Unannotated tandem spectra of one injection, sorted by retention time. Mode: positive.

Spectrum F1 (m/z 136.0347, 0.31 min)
mass;intensity
72.9374;12
76.9332;17
84.9598;48
90.9478;18
99.0033;11
102.9702;10
113.0188;38
117.9595;20
122.0193;100
136.0348;34

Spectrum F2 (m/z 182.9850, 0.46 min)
mass;intensity
84.9599;100
90.9478;4
102.9703;18
115.9638;5
120.9810;5
123.1168;8
143.9971;19
162.0070;4
168.1379;5
170.8558;3

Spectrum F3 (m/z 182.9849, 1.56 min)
mass;intensity
70.8873;3
84.9598;100
98.0093;3
102.9703;17
103.0573;5
114.9561;4
120.9654;4
125.9858;3
143.9967;20
167.0116;4

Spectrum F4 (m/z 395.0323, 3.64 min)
mass;intensity
61.0598;4
235.8777;5
341.9799;6
355.0448;36
367.0383;97
385.0495;100
386.0517;8
395.0342;8

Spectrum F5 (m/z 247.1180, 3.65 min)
mass;intensity
109.9134;3
124.0869;11
175.0743;11
183.7916;3
247.1186;100

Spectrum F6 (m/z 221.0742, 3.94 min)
mass;intensity
90.9767;18
134.0127;3
150.0373;3
156.9694;9
177.0486;3
178.1229;3
221.0742;100

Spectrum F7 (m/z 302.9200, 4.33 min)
mass;intensity
63.8899;3
88.0215;100
90.9768;5
97.1355;3
187.8078;3
201.9413;20
237.9081;16
270.0144;3
302.9167;37

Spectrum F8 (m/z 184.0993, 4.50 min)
mass;intensity
84.9598;31
93.0572;7
102.9702;5
118.9673;21
120.9649;14
141.9830;7
143.9971;4
162.0077;7
165.9779;6
184.0993;100

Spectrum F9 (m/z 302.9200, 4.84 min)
mass;intensity
88.0216;100
200.9344;2
201.9413;13
226.8945;2
237.9093;10
302.9178;35

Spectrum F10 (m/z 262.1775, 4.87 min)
mass;intensity
64.9778;16
81.0262;4
90.9768;20
95.8843;4
108.0483;5
262.1780;100

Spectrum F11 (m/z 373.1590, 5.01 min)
mass;intensity
81.0187;100
94.0264;38
136.0733;12
150.0893;17
164.1049;13
178.1203;13
192.1360;11
236.1620;69
285.1368;37
373.1599;29

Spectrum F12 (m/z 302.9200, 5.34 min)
mass;intensity
57.0704;3
88.0217;100
201.9415;16
237.9084;2
275.1760;2
302.9168;34

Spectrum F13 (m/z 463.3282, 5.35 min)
mass;intensity
57.0704;4
88.0758;61
292.2046;4
304.7912;4
318.8564;4
365.7619;4
376.2592;100
377.2652;15
403.4734;4

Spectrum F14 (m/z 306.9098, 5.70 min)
mass;intensity
88.0216;100
89.0252;11
90.0174;37
90.9766;6
203.9393;12
205.9356;9
220.9065;4
306.9109;36

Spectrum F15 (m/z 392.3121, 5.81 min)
mass;intensity
70.8958;5
88.0217;29
227.9325;6
278.0088;7
392.3127;100

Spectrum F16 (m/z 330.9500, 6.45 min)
mass;intensity
72.0811;7
88.0216;98
116.0528;100
187.1422;3
201.9412;38
251.3049;3
274.8681;3
330.9482;52

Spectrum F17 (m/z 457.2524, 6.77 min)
mass;intensity
81.0186;100
94.0263;36
136.0732;12
150.0889;14
164.1048;16
178.1204;14
192.1355;13
236.1620;73
285.1364;29
457.2522;36

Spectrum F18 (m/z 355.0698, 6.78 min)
mass;intensity
73.0471;35
91.0574;100
103.0758;5
218.8691;7
258.8634;4
268.9793;6
282.9388;4
285.0095;45
308.9005;14
355.0701;33

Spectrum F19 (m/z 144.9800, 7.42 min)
mass;intensity
62.9294;17
103.9555;12
121.9661;100
144.9821;5

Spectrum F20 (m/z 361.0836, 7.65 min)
mass;intensity
57.0702;34
59.9909;26
116.0528;89
172.1154;100
184.8893;8
295.1346;4

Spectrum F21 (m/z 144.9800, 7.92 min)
mass;intensity
62.9294;18
103.9555;13
121.9661;100
144.9821;6

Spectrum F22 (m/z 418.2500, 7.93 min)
mass;intensity
64.9779;9
128.1088;4
153.0258;4
332.3239;6
376.3169;16
385.2163;5
403.2238;100
403.2716;5
404.2263;8
418.2474;74

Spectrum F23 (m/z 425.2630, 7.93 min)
mass;intensity
50.9734;3
105.0700;26
121.9159;4
173.8255;4
220.1670;6
425.2636;100

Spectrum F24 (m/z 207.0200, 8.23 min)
mass;intensity
115.9640;100
116.9724;4
133.9745;30
156.9908;5
165.9910;7
184.0015;13

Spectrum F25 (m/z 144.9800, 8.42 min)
mass;intensity
62.9294;18
103.9555;13
121.9661;100
144.9821;6

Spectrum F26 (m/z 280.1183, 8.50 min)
mass;intensity
64.9779;40
71.0856;7
90.9765;29
167.9936;100
168.7968;6
195.9451;5
209.7671;5
280.1198;41

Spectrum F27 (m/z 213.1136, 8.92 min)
mass;intensity
73.0911;7
88.0757;12
121.9570;8
129.0475;8
140.9862;7
145.0428;32
149.9403;7
187.9197;7
197.1106;7
213.1137;100

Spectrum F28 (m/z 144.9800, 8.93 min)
mass;intensity
62.9294;18
103.9554;13
121.9660;100
144.9820;6

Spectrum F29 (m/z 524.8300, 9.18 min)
mass;intensity
108.9227;5
184.8891;100
228.2831;7
250.0459;6
252.8767;50
266.7824;7
320.8637;27
397.0959;6

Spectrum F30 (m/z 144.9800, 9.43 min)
mass;intensity
62.9294;19
103.9555;12
121.9661;100
144.9821;7

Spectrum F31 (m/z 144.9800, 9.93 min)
mass;intensity
62.9294;18
103.9555;13
121.9660;100
144.9821;6

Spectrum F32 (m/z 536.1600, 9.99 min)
mass;intensity
73.0470;10
91.0574;23
149.0450;20
167.0554;42
195.9702;10
281.0502;11
299.0612;100
300.0617;13
344.9757;13
415.0364;9

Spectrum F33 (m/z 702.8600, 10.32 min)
mass;intensity
82.0495;5
90.9766;48
122.0833;5
158.9638;51
226.9516;100
318.3441;5
326.1071;5
340.6881;6
362.9248;9
381.7791;7

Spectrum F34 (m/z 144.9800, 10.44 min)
mass;intensity
62.9294;19
103.9555;14
121.9660;100
144.9820;6

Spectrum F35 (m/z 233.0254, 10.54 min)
mass;intensity
87.9771;42
104.0082;100
105.0036;9
147.0138;26
214.0272;7
228.1674;6

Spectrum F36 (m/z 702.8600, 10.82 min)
mass;intensity
90.9765;38
137.0495;5
158.9645;42
165.9666;5
226.9517;100
362.9254;11
533.8873;5
625.8527;6
687.7829;6

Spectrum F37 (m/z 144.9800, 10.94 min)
mass;intensity
62.9294;19
103.9555;14
121.9660;100
144.9820;5

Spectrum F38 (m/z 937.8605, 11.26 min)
mass;intensity
120.9686;6
158.0238;6
197.0119;8
213.0074;30
214.9855;52
229.0011;100
232.9956;31
247.0115;14
248.9906;11
551.3282;7

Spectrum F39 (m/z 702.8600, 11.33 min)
mass;intensity
90.9767;65
158.9640;58
226.9515;100
466.4081;8
599.4952;7

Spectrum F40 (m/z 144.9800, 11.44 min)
mass;intensity
62.9294;18
103.9554;13
121.9660;100
144.9820;6

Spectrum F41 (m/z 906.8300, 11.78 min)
mass;intensity
90.9766;40
158.9640;57
226.9515;100
362.9257;19
430.9136;11

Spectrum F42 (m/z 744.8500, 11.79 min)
mass;intensity
64.9778;50
90.9767;6
158.9646;3
200.9521;100
226.9515;5
336.9268;20
404.9155;4

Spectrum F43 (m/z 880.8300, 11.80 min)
mass;intensity
64.9777;43
90.9767;13
153.0215;2
158.9639;9
200.9520;100
226.9515;10
258.9527;2
336.9270;22
404.9149;3
683.5648;3

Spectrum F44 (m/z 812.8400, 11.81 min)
mass;intensity
64.9777;57
90.9765;6
158.9643;7
200.9520;100
226.9505;6
336.9266;23
338.3615;4
404.9131;6
440.8483;4
568.7499;4

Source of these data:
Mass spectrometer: Q Exactive
Run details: run type: blank
Dataset: ONR Primary - Rat - fecal
Tags: ONR, Stool, metabolomics, sleep, GNPS
